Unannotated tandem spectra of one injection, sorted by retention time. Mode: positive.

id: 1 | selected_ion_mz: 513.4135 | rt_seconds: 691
# m/z Abund
102.094 74
121.062 76
125.096 97
133.065 44
137.053 50
178.999 56
184.105 42
193.086 56
193.198 87
201.104 60
204.976 60
251.075 97
256.264 60
259.101 66
267.104 70
274.269 46
281.053 60
282.084 76
283.280 54
311.156 86
326.097 54
326.809 52
345.258 66
350.156 54
359.027 48
360.083 48
378.821 64
401.333 62
420.662 52
423.706 48
442.701 78
470.131 62
511.223 52
511.301 165
511.388 62
513.418 1000

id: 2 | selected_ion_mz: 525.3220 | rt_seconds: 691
# m/z Abund
109.065 40
121.062 43
123.079 30
153.008 33
163.070 46
185.890 54
194.999 79
209.079 46
211.023 35
226.952 35
231.103 41
243.066 41
261.147 34
265.083 245
267.227 58
280.163 35
281.082 62
295.154 35
299.116 35
300.884 30
311.294 25
332.819 40
338.129 45
381.297 63
419.260 26
442.800 33
487.449 29
488.158 48
511.419 28
522.293 35
522.352 26
522.585 69
523.183 26
523.321 41
523.591 26
525.323 1000

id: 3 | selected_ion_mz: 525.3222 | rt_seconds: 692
# m/z Abund
90.973 35
123.044 70
125.094 39
135.083 52
178.091 34
190.905 56
193.082 35
197.091 36
210.085 64
235.066 53
237.114 46
261.147 44
265.087 209
266.087 74
267.045 42
275.165 36
280.132 35
281.072 42
288.935 51
295.156 65
298.151 38
299.087 71
309.176 36
327.284 76
337.146 62
367.284 37
393.204 52
445.998 47
453.215 43
461.425 37
463.288 46
522.594 225
522.769 38
523.304 56
523.374 39
525.321 1000

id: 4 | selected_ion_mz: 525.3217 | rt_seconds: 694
# m/z Abund
81.029 72
83.082 46
123.044 72
123.083 34
132.984 28
153.095 35
177.088 37
189.085 28
193.085 34
210.018 27
223.083 35
253.143 30
258.081 36
265.079 38
266.068 34
279.118 29
281.080 63
282.279 31
283.031 28
283.128 34
284.083 29
310.171 31
399.745 29
420.233 46
465.445 31
479.815 34
485.362 31
494.273 34
504.263 34
507.170 35
521.400 33
522.385 66
522.609 107
523.064 41
523.301 35
525.323 1000

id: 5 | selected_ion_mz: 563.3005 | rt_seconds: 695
# m/z Abund
97.066 30
203.055 38
207.133 40
244.174 32
245.950 30
282.922 33
308.128 44
352.197 46
378.968 38
405.104 43
405.211 82
406.211 75
412.243 33
419.220 109
433.211 60
434.247 47
435.252 127
436.264 36
447.204 72
447.241 31
461.243 39
462.233 36
535.267 46
535.294 47
536.264 63
537.293 43
546.014 32
549.234 49
560.518 54
560.805 32
561.125 51
561.311 35
561.379 32
561.441 51
561.522 48
563.304 1000

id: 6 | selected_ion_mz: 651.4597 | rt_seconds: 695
# m/z Abund
81.030 91
97.065 100
126.058 85
151.037 85
160.985 145
162.906 80
163.117 94
172.115 97
181.085 137
193.086 108
193.150 100
236.882 94
240.091 88
249.220 105
251.136 111
258.086 77
313.131 80
323.148 154
324.248 100
325.101 85
332.144 97
335.255 142
337.253 85
365.112 100
457.210 85
467.263 103
472.186 80
518.103 114
521.280 85
533.159 97
533.269 85
580.460 122
587.353 105
633.474 77
649.399 91
651.457 1000

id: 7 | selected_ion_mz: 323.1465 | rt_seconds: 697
# m/z Abund
81.071 53
100.046 38
153.092 38
166.053 51
167.119 43
171.057 46
175.115 38
177.125 53
211.078 74
213.051 55
216.896 40
221.114 52
225.074 43
225.095 45
232.276 49
237.111 69
241.083 51
243.879 65
259.094 52
259.172 49
264.921 56
279.153 53
279.909 68
281.081 159
282.081 107
284.916 46
285.113 98
287.028 43
295.131 65
300.093 58
321.105 43
321.141 66
321.171 90
321.200 42
321.241 133
323.148 1000

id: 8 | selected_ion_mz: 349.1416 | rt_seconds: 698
# m/z Abund
107.967 86
123.079 45
152.950 97
158.056 70
176.971 70
179.173 84
192.181 72
205.087 78
209.012 67
229.079 84
245.082 95
256.157 95
265.078 117
277.177 72
289.181 78
326.044 59
347.194 72
349.143 1000

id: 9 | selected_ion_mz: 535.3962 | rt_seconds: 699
# m/z Abund
81.067 134
99.043 95
123.037 121
187.024 85
195.016 79
201.046 102
207.030 92
219.214 111
237.109 95
257.182 207
258.166 79
267.129 102
279.155 177
281.074 161
282.284 374
283.985 89
286.020 105
295.157 134
299.300 207
313.269 98
355.073 85
365.156 85
371.105 131
431.337 72
451.118 95
455.374 105
463.269 69
471.210 89
485.864 98
491.264 111
514.754 98
520.409 75
532.277 92
532.406 203
533.221 82
535.401 1000

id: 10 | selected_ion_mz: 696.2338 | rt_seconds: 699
# m/z Abund
184.889 77
193.081 58
197.116 62
212.098 71
290.889 70
363.214 58
366.216 58
378.264 70
478.117 58
479.119 68
492.100 140
493.099 79
494.102 267
494.148 864
495.152 220
496.151 301
497.161 111
506.117 206
508.133 109
509.111 94
520.133 153
521.132 159
522.130 106
523.154 92
524.113 70
524.168 94
539.172 79
548.159 88
622.195 1000
623.212 617
624.197 539
625.200 401
639.323 64
693.521 123
694.168 99
696.238 591

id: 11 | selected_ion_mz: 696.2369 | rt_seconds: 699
# m/z Abund
121.103 67
150.121 54
363.221 139
419.238 82
457.310 51
464.115 64
466.106 68
478.111 97
479.126 66
481.127 133
492.102 335
493.106 121
493.147 82
494.102 148
494.155 704
495.100 73
495.155 152
496.150 208
497.157 79
506.109 123
507.102 79
508.116 153
520.132 153
521.138 105
522.122 112
524.142 71
536.153 57
537.148 56
622.199 1000
623.206 427
624.200 673
625.206 137
626.210 51
693.508 52
693.521 47
696.242 584

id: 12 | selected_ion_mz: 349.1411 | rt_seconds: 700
# m/z Abund
123.045 661
184.877 286
231.146 732
233.117 357
236.095 607
259.128 500
329.138 447
333.164 571
347.181 1000
347.256 625
347.281 697

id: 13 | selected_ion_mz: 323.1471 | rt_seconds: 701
# m/z Abund
77.948 87
111.082 115
117.946 347
131.089 118
133.104 66
136.124 111
151.149 97
166.951 83
177.051 76
184.890 80
185.081 101
187.079 76
192.881 208
198.064 90
203.027 188
211.074 115
213.055 198
220.866 104
229.046 222
229.895 122
239.076 201
241.047 233
243.094 104
253.091 104
254.811 97
261.899 205
271.093 122
281.082 358
285.119 97
295.081 73
297.113 170
321.157 76
321.323 139
323.149 1000

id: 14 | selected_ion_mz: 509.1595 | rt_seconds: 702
# m/z Abund
80.947 156
81.068 156
95.046 139
188.931 156
194.996 161
198.982 148
204.850 156
209.082 139
215.034 156
221.123 178
229.075 143
251.068 661
251.125 204
252.073 174
253.104 196
263.158 161
264.025 213
264.922 143
265.086 635
267.101 452
279.154 139
281.037 143
281.078 1000
282.075 161
284.264 235
299.094 191
322.106 152
405.060 152
447.254 139
464.959 170
477.190 143
491.368 152
506.798 143
507.293 191
507.351 257
507.406 148

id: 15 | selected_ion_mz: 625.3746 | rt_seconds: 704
# m/z Abund
80.950 33
83.089 32
113.057 29
137.058 37
153.063 40
156.116 32
158.954 29
179.069 33
181.083 57
205.117 30
253.097 31
253.257 31
261.193 30
295.115 38
305.260 38
308.812 34
335.264 35
339.270 34
341.248 32
345.242 30
365.191 32
412.149 31
421.185 33
479.764 30
497.422 222
498.416 64
514.293 31
522.786 38
539.249 38
547.248 31
569.807 31
577.276 35
623.274 49
623.322 94
623.356 73
625.373 1000

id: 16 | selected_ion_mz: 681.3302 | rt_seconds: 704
# m/z Abund
195.102 383
250.952 146
345.231 258
402.189 159
405.203 241
406.214 251
407.216 224
421.236 403
432.818 149
450.368 163
461.228 292
467.212 217
473.197 156
491.205 186
493.258 224
494.261 227
503.199 156
503.250 1000
503.303 190
504.261 275
505.236 217
521.163 176
538.253 153
549.280 427
551.280 247
552.503 159
553.508 224
593.276 986
594.298 176
620.186 275
624.219 142
635.280 363
636.127 153
636.281 234
679.412 149
681.326 983

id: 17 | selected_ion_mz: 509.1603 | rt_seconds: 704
# m/z Abund
123.078 141
128.953 126
134.031 180
163.075 146
181.083 267
207.971 204
211.092 141
219.075 160
220.108 170
223.087 136
226.210 170
229.086 131
246.102 160
247.088 141
256.260 252
259.059 175
259.100 165
262.078 180
263.121 131
265.080 413
265.183 199
269.074 209
270.080 184
279.057 170
280.117 194
281.083 1000
336.728 262
346.787 184
367.999 165
405.210 165
426.795 155
440.040 214
460.908 189
482.951 146
507.189 214
507.356 160

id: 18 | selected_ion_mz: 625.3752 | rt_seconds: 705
# m/z Abund
109.104 15
123.042 34
169.079 24
179.074 15
184.888 15
193.084 15
209.077 21
237.115 17
242.852 16
252.135 20
265.106 15
273.127 18
275.195 17
286.223 23
293.175 21
293.214 19
313.272 36
335.260 20
346.276 20
358.263 15
436.222 16
492.229 16
495.391 16
497.418 34
498.423 26
507.758 17
536.420 18
550.280 25
596.332 15
610.466 24
622.037 21
622.423 15
622.485 19
623.320 82
623.467 19
625.377 1000

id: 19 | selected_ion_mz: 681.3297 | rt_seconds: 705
# m/z Abund
117.959 96
123.046 128
198.993 108
221.106 96
253.107 134
270.002 117
275.134 96
285.015 105
298.061 96
299.266 96
334.179 117
342.792 96
371.222 128
374.049 111
390.178 99
403.190 105
404.281 117
418.225 134
447.252 102
479.244 236
503.250 831
504.248 227
517.996 96
518.126 111
519.093 96
536.187 105
548.444 111
549.279 493
550.264 117
553.253 96
553.504 155
593.276 586
620.169 131
635.280 157
636.291 172
681.337 1000

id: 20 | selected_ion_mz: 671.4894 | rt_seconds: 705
# m/z Abund
123.079 153
179.008 116
184.884 125
191.066 129
193.020 149
223.100 137
238.073 133
253.085 165
259.106 116
277.173 145
281.132 169
325.168 141
335.219 570
345.232 217
349.147 141
359.024 197
369.175 145
377.196 125
386.196 189
391.248 189
413.155 120
431.122 120
441.120 185
445.968 137
460.674 125
469.455 181
551.266 133
601.396 133
609.459 120
631.025 137
653.207 125
655.118 129
668.378 169
669.351 197
669.459 253
671.490 1000

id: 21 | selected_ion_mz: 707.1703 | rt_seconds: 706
# m/z Abund
96.056 41
120.986 62
125.017 40
151.079 44
184.073 44
184.983 53
210.085 57
211.096 41
219.039 57
224.033 43
225.051 52
240.996 40
259.092 43
261.183 41
267.133 40
268.984 43
293.177 43
345.229 41
355.067 74
355.179 55
366.196 48
367.247 43
371.109 43
407.270 43
451.348 85
518.782 48
539.226 48
577.531 124
578.615 40
597.751 45
639.455 44
686.577 40
704.212 40
704.342 44
705.554 40
707.170 1000

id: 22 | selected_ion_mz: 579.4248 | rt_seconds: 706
# m/z Abund
95.082 99
133.103 114
137.057 225
147.023 108
171.075 81
179.030 105
191.110 96
202.967 123
203.021 114
211.097 144
255.163 183
280.813 129
282.008 87
282.281 87
315.271 117
333.979 117
335.178 93
337.268 105
349.142 611
402.104 123
409.221 117
447.268 87
448.406 96
459.203 99
515.020 105
516.448 90
562.431 126
562.475 99
576.271 90
576.468 87
576.506 90
576.536 99
577.102 93
577.276 96
577.405 260
579.420 1000

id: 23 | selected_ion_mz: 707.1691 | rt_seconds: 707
# m/z Abund
99.122 16
123.084 13
183.041 14
209.029 16
217.032 18
221.191 16
225.038 26
227.033 13
299.070 16
299.111 17
327.168 14
343.176 14
345.233 14
346.251 14
355.069 22
356.066 24
357.068 14
360.029 27
371.101 36
372.105 18
373.079 15
433.173 15
448.128 14
543.062 14
554.378 15
577.526 30
578.524 34
579.529 31
580.526 26
591.422 14
646.800 14
650.568 14
703.545 26
705.276 16
705.384 27
707.169 1000

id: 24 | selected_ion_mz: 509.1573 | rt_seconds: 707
# m/z Abund
109.105 174
160.966 178
161.074 131
162.909 195
175.992 144
205.081 191
226.182 131
251.069 508
252.042 182
265.091 263
268.939 148
269.080 339
281.078 1000
282.072 114
285.813 186
295.267 178
296.820 186
299.086 165
299.113 161
323.110 127
323.190 144
332.967 119
377.087 153
393.181 127
407.222 174
432.195 119
446.722 131
447.319 165
470.132 174
479.260 119
483.187 157
492.099 131
506.350 127
506.461 225
507.252 352
507.350 148

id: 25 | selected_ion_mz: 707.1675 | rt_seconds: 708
# m/z Abund
80.949 14
107.968 15
137.056 17
145.062 17
194.976 18
223.063 18
225.981 14
226.055 17
258.899 15
287.059 14
300.058 32
301.055 19
310.317 14
335.182 14
336.856 19
339.880 15
355.066 32
356.065 21
357.189 14
370.132 14
371.091 19
372.102 25
373.107 27
403.201 14
430.081 14
447.110 16
535.381 15
535.446 21
576.612 17
577.525 36
578.533 51
579.545 15
590.485 17
703.525 29
705.367 18
707.173 1000

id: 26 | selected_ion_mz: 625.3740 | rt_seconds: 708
# m/z Abund
107.085 48
112.119 40
123.041 48
138.904 55
150.136 51
185.070 52
221.935 45
223.099 39
275.170 48
283.101 40
305.208 52
306.177 52
306.892 49
309.130 40
313.275 48
317.031 51
321.899 45
335.343 44
342.985 49
345.224 40
346.251 44
349.226 40
352.220 48
362.883 43
427.200 51
448.128 49
493.300 40
497.417 45
498.435 43
555.105 68
564.161 52
592.355 49
622.029 156
623.251 55
623.370 88
625.375 1000

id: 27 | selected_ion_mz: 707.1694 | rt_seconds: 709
# m/z Abund
107.088 44
111.085 49
160.973 51
161.066 49
179.067 50
180.113 42
197.109 48
205.047 46
207.173 50
209.081 48
221.089 50
223.064 42
226.048 50
239.091 48
252.965 46
269.008 44
273.034 45
285.818 42
290.287 44
311.147 44
363.327 48
391.862 45
403.199 42
422.233 60
432.345 46
446.716 44
454.343 46
474.131 55
534.900 45
553.664 55
577.527 77
578.526 135
597.441 44
703.471 46
703.544 59
707.171 1000

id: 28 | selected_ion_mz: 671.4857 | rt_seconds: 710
# m/z Abund
81.031 299
84.057 162
95.090 174
97.060 187
135.086 133
152.056 162
167.148 149
175.042 174
175.107 116
181.078 120
199.166 199
251.132 145
283.110 199
293.126 116
335.221 166
341.014 232
346.246 320
349.106 129
350.143 137
355.177 187
362.757 125
368.173 129
385.747 133
413.121 178
413.260 374
427.259 191
430.094 125
433.041 125
481.107 145
541.506 120
582.726 120
611.343 116
660.279 245
668.457 154
669.475 183
671.485 1000

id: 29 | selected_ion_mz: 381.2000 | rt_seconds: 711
# m/z Abund
82.946 56
99.043 52
123.041 52
125.025 54
135.076 57
137.057 51
147.042 49
153.091 54
163.070 47
164.089 56
165.050 52
169.058 54
173.063 78
187.038 52
195.096 51
201.052 52
203.095 49
215.070 65
215.180 46
227.065 54
233.076 65
243.090 67
245.078 127
257.077 149
258.088 67
265.084 56
266.192 77
272.133 64
300.804 49
313.144 1000
314.149 139
336.817 49
350.851 49
379.124 49
379.175 109
379.271 65

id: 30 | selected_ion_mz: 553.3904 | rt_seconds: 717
# m/z Abund
79.053 57
95.085 61
96.089 54
117.069 61
122.092 80
123.044 94
128.951 56
133.104 68
134.095 62
153.054 61
176.145 54
189.970 58
223.064 60
237.110 86
243.179 61
248.238 288
260.237 591
261.239 215
271.101 57
278.245 54
282.277 130
298.347 94
313.303 62
323.166 71
402.329 57
502.455 117
503.465 62
514.436 67
532.424 113
532.478 344
533.471 148
535.479 62
550.630 1000
551.287 71
551.635 298
553.386 819

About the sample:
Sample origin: Citrus sinensis
Acquired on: maXis 4G
Preparation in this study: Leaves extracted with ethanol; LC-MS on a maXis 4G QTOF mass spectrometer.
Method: maXis 4G LC-MS
Material: leaf
Extract: ethanol
Title: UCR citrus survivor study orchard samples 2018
